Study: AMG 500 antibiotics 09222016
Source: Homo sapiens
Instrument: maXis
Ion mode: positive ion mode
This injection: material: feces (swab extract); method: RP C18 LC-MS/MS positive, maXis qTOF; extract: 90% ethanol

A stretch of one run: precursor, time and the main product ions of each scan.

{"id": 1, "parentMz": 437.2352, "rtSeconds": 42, "msms": {"86.099": 24, "90.054": 15, "120.081": 22, "134.039": 14, "146.056": 19, "150.067": 13, "164.120": 16, "171.062": 13, "204.103": 15, "227.144": 14, "250.047": 16, "285.133": 15, "435.194": 16, "437.235": 999}}

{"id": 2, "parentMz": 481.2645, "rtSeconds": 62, "msms": {"86.096": 39, "87.103": 18, "133.088": 27, "183.115": 37, "218.116": 17, "234.863": 19, "253.109": 17, "253.142": 17, "267.978": 20, "279.137": 26, "284.086": 17, "415.132": 19, "479.234": 21, "481.262": 999}}

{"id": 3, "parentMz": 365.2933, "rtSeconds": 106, "msms": {"84.079": 94, "102.074": 91, "121.100": 96, "156.138": 517, "159.093": 117, "161.071": 80, "177.056": 89, "183.152": 999, "196.116": 117, "215.115": 101, "268.107": 110, "299.001": 87, "315.131": 87, "363.161": 135}}

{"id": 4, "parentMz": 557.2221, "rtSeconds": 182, "msms": {"120.081": 79, "148.058": 67, "195.062": 54, "213.075": 104, "299.113": 83, "353.249": 64, "357.282": 98, "367.139": 71, "371.266": 75, "385.157": 81, "386.151": 59, "389.274": 56, "453.182": 69, "557.221": 999}}

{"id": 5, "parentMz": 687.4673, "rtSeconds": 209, "msms": {"109.100": 64, "133.103": 70, "161.129": 140, "175.150": 86, "181.126": 62, "195.141": 55, "201.164": 76, "215.179": 61, "229.196": 67, "247.169": 71, "275.198": 82, "357.279": 999, "358.283": 220, "359.289": 70}}

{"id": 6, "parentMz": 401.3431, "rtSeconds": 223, "msms": {"79.054": 229, "95.086": 262, "135.116": 206, "143.108": 242, "147.120": 302, "161.134": 264, "203.181": 372, "213.163": 244, "215.182": 247, "243.207": 252, "365.321": 340, "383.331": 519, "384.339": 435, "401.346": 999}}

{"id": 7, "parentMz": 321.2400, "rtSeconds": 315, "msms": {"81.070": 95, "127.030": 34, "171.131": 84, "185.026": 92, "229.201": 59, "279.229": 81, "283.107": 90, "294.277": 45, "302.218": 64, "303.250": 98, "307.262": 90, "319.109": 50, "319.221": 112, "321.237": 999}}

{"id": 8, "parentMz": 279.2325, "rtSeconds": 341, "msms": {"79.054": 328, "81.068": 713, "93.067": 253, "95.049": 238, "95.084": 999, "96.087": 211, "109.098": 724, "119.085": 573, "123.116": 818, "137.135": 535, "195.134": 207, "205.158": 268, "223.176": 166, "279.235": 890}}

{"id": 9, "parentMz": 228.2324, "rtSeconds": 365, "msms": {"116.106": 118, "228.233": 999}}

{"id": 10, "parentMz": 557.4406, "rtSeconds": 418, "msms": {"81.068": 23, "117.091": 41, "119.086": 26, "121.099": 34, "123.116": 24, "165.091": 45, "205.124": 34, "221.226": 41, "264.267": 53, "437.366": 35, "461.370": 27, "542.491": 34, "555.412": 28, "557.438": 999}}

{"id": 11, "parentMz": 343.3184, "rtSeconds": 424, "msms": {"75.046": 999, "83.084": 399, "89.056": 659, "99.117": 639, "111.123": 779, "115.050": 779, "119.091": 260, "159.079": 739, "173.096": 819, "286.143": 699, "324.274": 859, "341.305": 679}}

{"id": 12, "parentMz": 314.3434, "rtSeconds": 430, "msms": {"90.089": 56, "131.085": 55, "135.114": 83, "159.119": 41, "172.175": 34, "173.132": 41, "188.156": 57, "201.163": 131, "215.183": 57, "216.187": 62, "222.969": 53, "244.128": 62, "295.219": 49, "314.343": 999}}

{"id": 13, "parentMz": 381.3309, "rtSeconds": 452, "msms": {"95.086": 195, "121.092": 66, "123.084": 64, "123.119": 64, "133.094": 79, "137.124": 70, "149.137": 131, "151.150": 113, "177.163": 95, "218.205": 75, "287.236": 58, "330.325": 73, "379.296": 89, "381.329": 999}}

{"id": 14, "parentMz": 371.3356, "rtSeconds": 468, "msms": {"75.044": 67, "87.005": 87, "119.087": 71, "140.037": 69, "147.063": 71, "153.050": 63, "159.118": 53, "187.123": 102, "251.176": 61, "352.285": 71, "369.261": 77, "369.286": 61, "369.331": 85, "371.335": 999}}

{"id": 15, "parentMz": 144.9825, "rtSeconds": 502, "msms": {"120.954": 45, "121.967": 999, "131.960": 396, "144.980": 79}}

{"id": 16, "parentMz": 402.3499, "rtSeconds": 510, "msms": {"79.054": 27, "107.048": 22, "121.065": 28, "136.052": 128, "137.060": 412, "138.067": 157, "149.060": 27, "149.097": 18, "150.066": 63, "163.075": 68, "177.092": 188, "191.108": 33, "400.372": 34, "402.350": 999}}

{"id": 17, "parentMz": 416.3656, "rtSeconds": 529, "msms": {"122.074": 19, "123.081": 48, "135.081": 16, "150.068": 104, "151.076": 596, "152.081": 59, "163.076": 12, "164.084": 14, "177.091": 49, "191.107": 119, "192.113": 14, "205.123": 32, "416.366": 999}}

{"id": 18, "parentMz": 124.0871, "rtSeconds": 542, "msms": {"100.008": 106, "124.087": 999}}

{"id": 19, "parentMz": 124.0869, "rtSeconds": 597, "msms": {"123.068": 112, "123.967": 166, "124.087": 999}}

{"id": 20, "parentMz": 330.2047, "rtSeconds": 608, "msms": {"83.084": 187, "124.086": 828, "125.074": 187, "148.081": 168, "149.071": 133, "150.132": 92, "165.115": 539, "189.120": 149, "207.124": 999, "208.123": 184, "208.868": 89, "230.146": 130, "308.898": 133, "326.911": 95}}

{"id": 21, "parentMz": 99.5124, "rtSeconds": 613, "msms": {"74.936": 45, "77.998": 25, "87.005": 214, "88.004": 175, "89.004": 22, "90.105": 24, "96.009": 270, "96.906": 26, "96.973": 27, "97.010": 999, "97.049": 21, "98.006": 172}}

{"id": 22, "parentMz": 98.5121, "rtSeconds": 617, "msms": {"87.004": 999, "90.945": 112, "93.955": 118, "96.010": 932}}

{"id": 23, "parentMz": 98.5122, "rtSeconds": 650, "msms": {"74.954": 97, "81.934": 121, "86.965": 222, "87.004": 914, "96.009": 999}}

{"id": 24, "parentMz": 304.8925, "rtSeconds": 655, "msms": {"163.888": 199, "166.946": 241, "179.889": 165, "180.888": 294, "198.898": 265, "226.893": 529, "227.900": 192, "253.882": 999, "259.023": 232, "276.899": 483, "280.880": 427, "281.913": 304, "282.884": 169, "303.142": 354}}

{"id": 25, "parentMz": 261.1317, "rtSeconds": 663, "msms": {"125.075": 85, "147.115": 160, "178.142": 155, "186.129": 130, "209.110": 150, "214.929": 295, "219.028": 150, "219.124": 55, "219.930": 115, "261.136": 999}}

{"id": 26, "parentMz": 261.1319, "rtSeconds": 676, "msms": {"84.079": 103, "93.071": 110, "109.101": 124, "152.932": 79, "159.004": 68, "169.912": 76, "188.869": 55, "196.938": 76, "208.882": 92, "259.113": 124, "261.132": 999}}

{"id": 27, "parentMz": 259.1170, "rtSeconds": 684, "msms": {"80.939": 229, "83.083": 416, "143.085": 770, "167.091": 916, "178.995": 437, "207.873": 999, "230.242": 562, "253.884": 666}}

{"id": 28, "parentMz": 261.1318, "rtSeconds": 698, "msms": {"258.988": 47, "259.063": 65, "259.088": 58, "259.112": 203, "259.184": 119, "261.134": 999}}

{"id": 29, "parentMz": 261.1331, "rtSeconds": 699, "msms": {"79.055": 103, "84.090": 61, "198.187": 91, "216.112": 82, "226.892": 128, "239.019": 64, "244.088": 112, "254.899": 85, "259.121": 76, "259.279": 58, "261.131": 999}}

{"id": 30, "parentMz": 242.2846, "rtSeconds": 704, "msms": {"85.066": 56, "85.104": 67, "143.089": 85, "206.198": 58, "242.287": 999}}
